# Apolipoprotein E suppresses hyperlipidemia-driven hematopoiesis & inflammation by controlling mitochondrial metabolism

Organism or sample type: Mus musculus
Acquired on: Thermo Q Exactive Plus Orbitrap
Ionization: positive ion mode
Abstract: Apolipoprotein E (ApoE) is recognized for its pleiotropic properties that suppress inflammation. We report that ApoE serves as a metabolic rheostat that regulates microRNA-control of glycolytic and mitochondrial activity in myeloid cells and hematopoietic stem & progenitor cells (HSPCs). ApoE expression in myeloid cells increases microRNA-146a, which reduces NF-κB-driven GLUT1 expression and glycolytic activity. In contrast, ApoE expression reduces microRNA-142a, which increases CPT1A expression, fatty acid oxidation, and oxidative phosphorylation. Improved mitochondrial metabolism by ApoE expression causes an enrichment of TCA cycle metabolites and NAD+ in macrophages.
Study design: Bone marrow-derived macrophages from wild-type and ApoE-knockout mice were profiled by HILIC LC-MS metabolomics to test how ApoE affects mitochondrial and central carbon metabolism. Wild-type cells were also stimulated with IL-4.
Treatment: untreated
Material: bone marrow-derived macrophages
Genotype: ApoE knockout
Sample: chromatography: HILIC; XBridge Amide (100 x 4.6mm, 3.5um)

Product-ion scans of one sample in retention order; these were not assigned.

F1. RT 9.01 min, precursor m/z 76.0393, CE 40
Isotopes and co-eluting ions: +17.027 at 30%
(58.0653,100)
(54.4489,24)
(54.9188,24)
(55.8835,22)

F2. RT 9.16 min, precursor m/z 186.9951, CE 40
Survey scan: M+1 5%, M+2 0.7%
(104.9923,100)
(178.9379,4)
(69.6944,3)
(178.6512,3)
(108.9331,3)
(61.8239,3)

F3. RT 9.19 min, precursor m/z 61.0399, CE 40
(61.0397,100)
(56.2757,26)
(53.3361,21)
(51.5358,21)

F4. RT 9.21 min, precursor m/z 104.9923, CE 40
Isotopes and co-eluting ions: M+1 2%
(64.0160,100)
(95.2871,49)

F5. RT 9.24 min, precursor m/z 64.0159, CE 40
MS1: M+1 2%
(61.8876,100)

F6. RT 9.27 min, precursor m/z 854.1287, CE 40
(186.9955,100)
(104.9921,84)
(352.8524,63)
(665.6443,57)
(634.5613,55)
(89.0596,55)
(225.1410,53)
(293.9444,49)
(165.8485,46)

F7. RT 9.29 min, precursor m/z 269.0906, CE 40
(104.9923,100)

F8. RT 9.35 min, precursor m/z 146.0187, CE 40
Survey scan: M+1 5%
(104.9924,100)
(119.4577,7)
(72.1871,7)
(121.2336,6)
(94.7453,6)
(55.7574,6)

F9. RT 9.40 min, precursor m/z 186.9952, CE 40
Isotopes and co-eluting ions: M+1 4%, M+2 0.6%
(104.9924,100)
(94.8122,4)
(113.3125,3)
(117.8668,3)
(63.3730,3)
(63.7815,3)

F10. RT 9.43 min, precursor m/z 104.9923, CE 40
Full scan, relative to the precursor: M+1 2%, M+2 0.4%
(64.0159,100)
(69.8276,50)
(55.5829,41)
(67.5409,41)

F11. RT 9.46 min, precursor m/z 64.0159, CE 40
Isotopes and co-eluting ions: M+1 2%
(55.3227,100)
(54.9729,97)
(60.7431,96)

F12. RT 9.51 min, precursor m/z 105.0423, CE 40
(64.0159,100)
(91.8534,56)
(63.6929,48)
(100.0949,41)
(65.5257,35)
(71.9284,35)

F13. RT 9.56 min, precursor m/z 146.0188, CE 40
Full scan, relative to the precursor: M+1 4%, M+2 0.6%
(104.9924,100)
(66.0068,7)
(90.6245,6)
(65.3851,6)
(51.4094,5)

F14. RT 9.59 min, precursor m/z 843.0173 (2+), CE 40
(186.9954,100)
(268.9988,46)

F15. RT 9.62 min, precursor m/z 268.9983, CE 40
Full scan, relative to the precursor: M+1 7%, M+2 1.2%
(104.9924,100)

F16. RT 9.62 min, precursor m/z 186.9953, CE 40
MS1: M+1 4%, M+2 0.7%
(104.9924,100)
(81.7195,3)
(98.3272,3)
(153.9987,3)
(62.9102,2)

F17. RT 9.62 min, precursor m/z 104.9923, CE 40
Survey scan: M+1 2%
(64.0159,100)
(50.9450,61)
(61.9845,52)
(56.0371,51)

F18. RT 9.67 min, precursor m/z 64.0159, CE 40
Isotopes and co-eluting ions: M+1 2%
(59.7896,100)
(60.2985,79)

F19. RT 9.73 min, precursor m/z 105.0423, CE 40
(64.0159,100)
(86.6349,46)
(71.7450,45)
(57.0392,40)

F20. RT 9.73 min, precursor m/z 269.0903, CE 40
(104.9923,100)

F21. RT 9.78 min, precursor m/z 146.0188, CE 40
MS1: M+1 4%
(104.9923,100)
(82.0926,7)
(59.2560,7)
(56.1838,6)
(61.8242,5)

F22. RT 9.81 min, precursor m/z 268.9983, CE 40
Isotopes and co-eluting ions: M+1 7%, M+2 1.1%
(104.9924,100)

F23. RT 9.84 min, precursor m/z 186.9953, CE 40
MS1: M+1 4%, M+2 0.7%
(104.9924,100)
(147.6528,3)
(122.4223,3)
(69.2414,3)
(124.7624,3)
(102.8435,3)
(100.3184,3)
(64.8622,3)

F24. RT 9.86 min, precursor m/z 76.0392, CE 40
(68.3970,100)
(65.3768,92)
(64.6965,88)
(63.0244,82)

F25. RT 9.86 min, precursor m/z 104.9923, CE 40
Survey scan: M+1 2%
(64.0159,100)
(63.8851,89)
(64.1385,81)
(50.8546,77)

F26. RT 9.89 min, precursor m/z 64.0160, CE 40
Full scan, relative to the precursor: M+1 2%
(62.3634,100)
(55.0756,93)
(61.6455,83)
(56.2643,82)
(53.6603,81)
(53.7982,77)
(62.3028,77)
(60.0612,77)
(59.7257,76)
(50.3423,76)
(51.9946,75)
(59.2501,75)
(56.9303,75)
(52.7622,74)
(59.5521,73)
(61.9506,72)
(56.2707,71)
(55.2881,69)
(50.6191,68)
(50.9597,68)
(54.0219,65)
(59.9908,63)

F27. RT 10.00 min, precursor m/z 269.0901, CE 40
(104.9923,100)

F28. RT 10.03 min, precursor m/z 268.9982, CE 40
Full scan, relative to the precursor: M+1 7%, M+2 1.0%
(104.9923,100)

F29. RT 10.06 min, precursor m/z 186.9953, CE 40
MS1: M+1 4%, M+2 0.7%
(104.9924,100)
(85.0459,3)
(102.8598,3)
(88.8682,3)
(50.9107,2)

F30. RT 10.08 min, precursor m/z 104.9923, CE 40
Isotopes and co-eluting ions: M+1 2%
(64.0161,100)
(100.3589,89)
(88.3176,86)
(73.5985,84)
(56.1657,77)
(64.1161,77)

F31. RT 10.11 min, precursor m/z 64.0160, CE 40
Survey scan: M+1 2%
(62.0383,100)
(57.9722,91)

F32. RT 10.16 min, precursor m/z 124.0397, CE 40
(82.9449,100)
(89.1100,9)
(112.9419,8)

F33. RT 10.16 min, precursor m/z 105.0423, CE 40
(61.5840,100)
(62.1792,97)
(63.5150,93)

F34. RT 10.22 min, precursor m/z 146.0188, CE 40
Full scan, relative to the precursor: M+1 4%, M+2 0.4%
(104.9923,100)
(91.8526,9)
(102.8945,7)
(99.2626,6)
(80.6769,6)
(65.3013,6)
(96.7292,6)
(58.2416,6)
(105.2815,6)
(87.7723,5)
(52.3157,5)

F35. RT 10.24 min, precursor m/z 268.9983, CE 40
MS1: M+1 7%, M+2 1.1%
(104.9924,100)

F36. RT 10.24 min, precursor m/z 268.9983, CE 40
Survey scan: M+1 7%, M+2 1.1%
(104.9923,100)
(105.9957,52)

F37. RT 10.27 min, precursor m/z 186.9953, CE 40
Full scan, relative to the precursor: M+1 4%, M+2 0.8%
(104.9923,100)
(91.8524,6)
(113.5357,4)
(150.3359,4)
(81.2837,4)
(83.6645,3)
(149.2417,3)
(72.5546,3)
(88.9182,3)
(86.0059,3)
(66.3806,3)
(69.6986,3)

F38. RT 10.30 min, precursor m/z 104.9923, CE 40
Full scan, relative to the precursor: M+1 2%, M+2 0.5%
(91.8507,100)
(64.0160,84)
(98.1892,62)
(92.7330,53)
(66.1054,46)
(51.9346,43)

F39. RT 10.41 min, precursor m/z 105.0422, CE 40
(64.0159,100)
(88.2947,53)
(66.1056,50)
(99.2559,49)
(65.4825,48)
(102.7334,47)
(75.7931,44)
(66.2504,44)
(50.2983,43)
(75.4134,42)
(60.6055,37)

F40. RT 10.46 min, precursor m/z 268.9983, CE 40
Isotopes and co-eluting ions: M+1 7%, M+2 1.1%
(104.9923,100)

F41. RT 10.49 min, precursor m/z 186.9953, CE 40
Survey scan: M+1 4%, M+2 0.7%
(104.9924,100)
(134.9568,4)
(114.9346,3)
(112.9316,3)
(65.0648,2)

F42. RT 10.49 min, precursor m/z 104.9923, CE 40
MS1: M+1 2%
(84.9147,100)
(80.0887,92)
(78.1033,85)

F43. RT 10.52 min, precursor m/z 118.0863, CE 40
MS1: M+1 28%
(74.0600,100)
(56.0497,56)
(77.7254,23)
(56.6315,22)

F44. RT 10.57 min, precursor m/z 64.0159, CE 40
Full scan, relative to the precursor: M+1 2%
(60.2368,100)
(61.8123,98)
(58.9995,88)
(50.7097,80)

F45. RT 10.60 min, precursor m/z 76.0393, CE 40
(70.4588,100)
(58.1100,98)
(53.1751,95)

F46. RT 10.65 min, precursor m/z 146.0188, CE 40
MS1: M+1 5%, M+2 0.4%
(104.9924,100)
(84.3338,6)
(67.7181,6)
(50.5195,6)
(62.7993,6)

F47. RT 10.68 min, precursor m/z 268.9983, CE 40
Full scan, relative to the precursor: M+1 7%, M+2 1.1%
(104.9924,100)

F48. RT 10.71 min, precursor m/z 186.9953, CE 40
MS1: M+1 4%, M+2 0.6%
(104.9923,100)
(79.1939,3)
(97.4096,3)
(71.1172,3)
(62.5928,2)
(52.7840,2)

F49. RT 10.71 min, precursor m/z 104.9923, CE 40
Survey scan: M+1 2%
(64.0159,100)
(96.6588,86)
(59.7327,76)
(50.1149,76)

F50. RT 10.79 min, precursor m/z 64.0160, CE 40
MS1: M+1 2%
(58.3834,100)
(51.7604,63)

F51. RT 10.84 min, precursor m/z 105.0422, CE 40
(64.0161,100)
(63.5835,59)
(95.8224,57)
(79.6211,55)
(92.2637,52)
(71.0337,52)
(62.8639,52)
(54.4116,47)
(75.7494,45)
(70.6953,45)
